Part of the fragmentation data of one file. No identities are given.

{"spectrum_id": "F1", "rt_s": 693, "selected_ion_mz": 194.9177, "ions": [[194.918, 100.0], [158.941, 33.0]]}
